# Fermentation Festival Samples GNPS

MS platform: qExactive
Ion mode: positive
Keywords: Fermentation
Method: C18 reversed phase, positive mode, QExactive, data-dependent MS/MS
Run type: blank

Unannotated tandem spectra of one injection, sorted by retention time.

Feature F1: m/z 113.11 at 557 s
113.0601/13
113.0712/44
113.0904/73
113.1074/100

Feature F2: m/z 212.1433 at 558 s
120.0807/26
160.9200/3
181.1010/28
186.0276/3
212.1430/100

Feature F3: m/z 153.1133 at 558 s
110.0714/12
111.0802/5
111.0919/21
112.0358/6
112.0871/100
136.0868/29
153.1133/57

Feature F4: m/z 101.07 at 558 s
101.0350/65
101.0714/100
101.0792/15
101.1077/40

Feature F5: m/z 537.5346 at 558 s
281.2946/20
282.2787/100
299.3051/14

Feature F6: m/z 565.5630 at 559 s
281.2952/19
282.2787/95
299.3049/12
309.3260/26
310.3098/100
327.3364/11

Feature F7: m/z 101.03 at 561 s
101.0349/75
101.0713/100
101.1076/29

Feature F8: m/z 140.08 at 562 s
111.0918/4
116.9721/100
122.0714/45
123.0552/4
123.0918/16
140.0817/75

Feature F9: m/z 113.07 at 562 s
113.0602/15
113.0714/63
113.0836/15
113.0904/73
113.1074/100

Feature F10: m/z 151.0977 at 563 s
107.0857/5
109.0764/7
110.0715/49
111.0793/66
124.0870/13
134.0713/11
151.0976/100

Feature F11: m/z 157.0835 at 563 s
115.9643/100
133.9743/23
157.0838/69

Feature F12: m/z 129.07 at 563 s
111.0922/8
112.0952/100

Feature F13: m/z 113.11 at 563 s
103.1054/2
113.1074/100

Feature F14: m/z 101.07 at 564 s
101.0349/59
101.0713/100
101.1076/35

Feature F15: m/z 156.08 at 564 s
110.0715/100
114.0664/19
139.0738/30
156.0800/9

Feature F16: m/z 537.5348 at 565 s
281.2946/23
282.2787/100
299.3051/13

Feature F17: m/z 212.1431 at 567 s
120.0810/31
134.8206/4
170.1901/5
181.1018/23
197.1328/7
212.1431/100

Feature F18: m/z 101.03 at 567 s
101.0349/75
101.0713/100
101.0793/15
101.1076/30

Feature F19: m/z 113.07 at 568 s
102.9548/4
113.0713/100

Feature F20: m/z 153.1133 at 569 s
110.0715/10
111.0800/6
111.0919/19
112.0358/6
112.0871/100
117.9596/5
136.0868/27
153.1132/53

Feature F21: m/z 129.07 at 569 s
111.0804/5
111.0917/9
112.0952/100

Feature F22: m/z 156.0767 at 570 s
110.0715/100
114.0664/16
139.0739/35
156.0793/14

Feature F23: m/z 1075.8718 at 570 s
171.0136/22
197.0114/20
213.0065/26
214.9857/29
229.0011/100
247.0115/31
267.0909/21
281.1056/20
601.4849/50
769.6678/27

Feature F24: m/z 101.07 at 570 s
101.0349/67
101.0713/100
101.0793/17
101.1077/33

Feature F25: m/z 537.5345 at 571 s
281.2946/22
282.2786/100
299.3050/14

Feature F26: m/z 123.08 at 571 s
118.0870/4
123.0798/100

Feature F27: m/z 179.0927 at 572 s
120.0560/5
137.0821/100
138.1021/7
162.1019/5
179.0927/22

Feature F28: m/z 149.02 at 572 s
105.0338/19
107.0605/10
108.0562/13
108.0683/12
121.0285/18
122.0714/47
131.0492/4
132.0559/3
140.0820/14
149.0233/100

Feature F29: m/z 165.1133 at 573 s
107.0603/9
111.0919/7
122.0713/16
123.0665/12
123.0918/12
124.0870/59
125.0946/11
138.1024/10
148.0866/33
165.1134/100

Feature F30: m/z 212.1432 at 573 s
120.0807/26
170.1905/4
181.1004/30
197.1318/5
212.1429/100

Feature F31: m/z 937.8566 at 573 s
197.0116/22
198.9902/11
213.0062/32
214.9856/45
229.0010/100
230.9801/11
232.9980/18
247.0116/36
248.9914/5
937.8566/22

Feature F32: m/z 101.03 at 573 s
101.0349/85
101.0714/100
101.0792/13
101.1076/31

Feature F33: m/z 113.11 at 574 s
113.0602/13
113.0712/49
113.0837/10
113.0903/65
113.1075/100

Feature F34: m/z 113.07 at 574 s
113.0598/11
113.0713/58
113.0837/13
113.0904/87
113.1075/100

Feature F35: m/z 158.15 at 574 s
102.0917/26
158.1537/100

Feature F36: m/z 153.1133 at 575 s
101.0116/5
109.0762/4
110.0715/11
111.0799/6
111.0918/18
112.0360/5
112.0871/100
117.9597/6
136.0868/28
153.1133/50

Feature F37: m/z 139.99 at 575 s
116.9721/100
122.0714/43
123.0557/5
123.0917/14
139.9877/4

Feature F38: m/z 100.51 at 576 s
100.0395/4
100.0509/10
100.0760/100
100.1125/7

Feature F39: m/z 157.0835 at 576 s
111.0920/6
115.9642/100
133.9750/16
157.0835/63

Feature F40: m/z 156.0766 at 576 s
110.0715/100
114.0661/16
139.0741/38
139.1228/4
156.0790/12

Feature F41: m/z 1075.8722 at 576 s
171.0136/22
197.0114/20
213.0061/32
214.9850/30
229.0012/100
247.0116/26
281.1052/20
325.0753/21
601.4845/48
769.6774/26

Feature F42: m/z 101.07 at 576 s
101.0349/68
101.0714/100
101.0791/13
101.1077/31

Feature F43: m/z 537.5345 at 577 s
281.2946/21
282.2787/100
299.3051/13

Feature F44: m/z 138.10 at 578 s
110.0714/2
111.0917/6
121.0761/32
138.1024/100

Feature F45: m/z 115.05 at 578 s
104.9543/6
115.0502/100

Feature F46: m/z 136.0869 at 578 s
107.0607/3
109.0112/2
109.0763/30
119.0603/8
121.0638/2
121.1011/4
136.0868/100

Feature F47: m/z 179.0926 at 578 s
137.0821/100
138.1022/9
162.1019/6
179.0928/22

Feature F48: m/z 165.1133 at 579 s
107.0606/10
111.0918/12
122.0714/16
123.0666/11
123.0919/10
124.0870/67
125.0946/10
138.1026/9
148.0866/33
165.1136/100

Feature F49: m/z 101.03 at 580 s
101.0349/80
101.0713/100
101.1077/27

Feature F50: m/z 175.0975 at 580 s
107.0608/7
107.1357/4
130.0325/3
131.0859/6
133.0762/5
134.0714/34
135.0791/21
148.0869/20
158.0717/5
175.0980/100

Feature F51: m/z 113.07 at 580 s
111.0921/4
113.0713/100

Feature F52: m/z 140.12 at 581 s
111.0918/5
116.9721/100
122.0714/45
123.0553/4
123.0919/18
140.1180/26

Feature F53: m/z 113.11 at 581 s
113.0604/13
113.0713/58
113.0837/14
113.0904/87
113.1075/100

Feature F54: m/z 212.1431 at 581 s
114.9617/3
120.0808/22
181.1010/29
197.0127/3
197.1315/4
212.1433/100

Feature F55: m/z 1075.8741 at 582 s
171.0141/22
197.0121/26
213.0059/31
214.9857/29
229.0011/100
247.0114/25
267.0892/22
281.1052/20
601.4846/69
769.6694/26

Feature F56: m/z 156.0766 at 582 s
110.0716/100
114.0664/22
139.0738/28
156.0797/12

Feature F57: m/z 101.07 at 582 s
101.0349/65
101.0713/100
101.0792/15
101.1076/38

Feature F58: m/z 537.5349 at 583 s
281.2946/24
282.2787/100
299.3052/15

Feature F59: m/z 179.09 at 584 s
120.0555/5
136.0869/4
137.0821/100
138.1023/5
162.1027/6
179.0927/24

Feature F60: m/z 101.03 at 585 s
101.0349/77
101.0713/100
101.0792/13
101.1077/30

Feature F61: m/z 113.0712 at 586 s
100.8631/4
113.0713/100

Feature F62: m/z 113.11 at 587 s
113.0597/15
113.0713/65
113.0837/15
113.0904/85
113.1074/100

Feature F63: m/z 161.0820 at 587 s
107.0606/5
116.0531/4
117.0697/5
119.0859/4
120.0558/53
121.0639/29
133.0653/6
134.0713/27
143.0853/6
161.0820/100

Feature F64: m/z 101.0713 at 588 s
101.0349/59
101.0713/100
101.1076/36

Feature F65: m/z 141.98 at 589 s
100.0509/100
100.0872/21
100.9571/6
101.0712/5
112.0873/5
113.9640/15
118.9675/57
125.1073/11

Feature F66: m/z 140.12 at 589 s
116.9721/100
122.0714/48
123.0551/5
123.0919/16
140.1179/27

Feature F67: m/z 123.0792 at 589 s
114.8902/4
123.0794/100

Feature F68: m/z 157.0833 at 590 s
111.0748/6
115.9643/100
133.9743/27
139.0754/4
139.1118/4
157.0838/71

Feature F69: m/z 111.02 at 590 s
110.0715/3
111.0442/1
111.0566/1
111.0676/2
111.0919/100

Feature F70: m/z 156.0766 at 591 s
110.0715/100
114.0666/12
139.0739/26
156.0795/9

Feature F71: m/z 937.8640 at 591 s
197.0115/20
198.9910/11
213.0063/38
214.9856/41
229.0011/100
232.9966/22
247.0121/22
937.8596/23

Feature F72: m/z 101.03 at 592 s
101.0349/81
101.0713/100
101.1076/24

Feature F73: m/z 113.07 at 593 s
113.0601/14
113.0713/59
113.0839/12
113.0904/85
113.1075/100

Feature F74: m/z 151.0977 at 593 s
107.0857/4
109.0762/8
110.0715/52
111.0794/74
124.0870/15
134.0712/11
151.0977/100

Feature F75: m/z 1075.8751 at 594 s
171.0137/25
197.0112/24
213.0062/37
214.9859/31
229.0011/100
247.0106/21
267.0897/20
281.1049/21
601.4847/50
769.6703/25

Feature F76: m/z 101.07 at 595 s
101.0349/62
101.0714/100
101.0792/13
101.1077/33

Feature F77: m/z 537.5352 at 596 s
281.2946/23
282.2786/100
299.3050/15

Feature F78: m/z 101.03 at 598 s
101.0349/78
101.0713/100
101.1076/28

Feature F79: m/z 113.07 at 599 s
112.9136/2
113.0600/14
113.0714/46
113.0836/14
113.0904/74
113.1075/100

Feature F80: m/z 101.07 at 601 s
101.0349/65
101.0713/100
101.1076/32

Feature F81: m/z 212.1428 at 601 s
119.0602/3
120.0806/23
170.1899/3
181.1007/22
197.1323/5
210.0210/2
212.1429/100

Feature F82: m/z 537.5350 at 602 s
281.2945/21
282.2787/100
299.3052/15

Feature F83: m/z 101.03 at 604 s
101.0349/79
101.0714/100
101.0793/13
101.1076/25

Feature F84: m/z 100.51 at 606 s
100.0395/5
100.0508/12
100.0760/100
100.1126/6

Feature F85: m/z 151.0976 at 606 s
107.0858/6
109.0655/4
109.0763/9
110.0715/49
111.0794/74
124.0871/15
134.0712/11
151.0977/100

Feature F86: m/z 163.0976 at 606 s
105.0338/14
110.0715/4
121.0763/7
122.0714/39
123.0791/18
132.0806/5
136.0868/16
140.0816/5
146.0710/8
163.0976/100

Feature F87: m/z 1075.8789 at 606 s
171.0141/27
197.0112/21
213.0065/34
214.9859/26
229.0012/100
232.9961/19
247.0116/22
325.0764/21
601.4849/57
769.6725/29

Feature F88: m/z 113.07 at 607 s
113.0601/16
113.0712/55
113.0838/10
113.0904/70
113.1074/100

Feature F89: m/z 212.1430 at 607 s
120.0810/25
164.9846/2
181.1011/21
207.8944/2
212.1429/100

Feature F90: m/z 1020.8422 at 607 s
213.0059/28
214.9851/31
229.0013/100
247.0116/28
254.9621/26
254.9985/24
281.1052/14
325.0780/29
601.4850/76
769.6729/69

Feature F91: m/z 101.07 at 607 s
101.0349/66
101.0713/100
101.1076/33

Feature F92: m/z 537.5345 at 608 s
281.2944/22
282.2787/100
299.3052/13

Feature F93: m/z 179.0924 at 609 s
120.0559/5
137.0821/100
138.1024/6
162.1027/6
179.0926/23

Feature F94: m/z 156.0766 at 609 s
110.0716/100
114.0662/17
139.0739/48
156.0793/10

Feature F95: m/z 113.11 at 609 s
113.0599/11
113.0712/59
113.0837/11
113.0905/73
113.1075/100

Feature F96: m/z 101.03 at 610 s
101.0349/71
101.0713/100
101.0792/13
101.1077/24

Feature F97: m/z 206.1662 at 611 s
164.0929/5
165.1129/4
189.1131/7
191.1428/100

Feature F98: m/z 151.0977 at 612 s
107.0857/6
109.0762/9
110.0715/51
111.0793/73
124.0869/12
134.0712/9
151.0976/100

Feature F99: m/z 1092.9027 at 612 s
171.0137/26
197.0114/22
213.0064/38
214.9857/28
229.0008/89
247.0126/21
267.0901/26
281.1054/23
601.4846/100
769.6695/41

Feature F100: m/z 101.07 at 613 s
101.0349/58
101.0713/100
101.1077/31
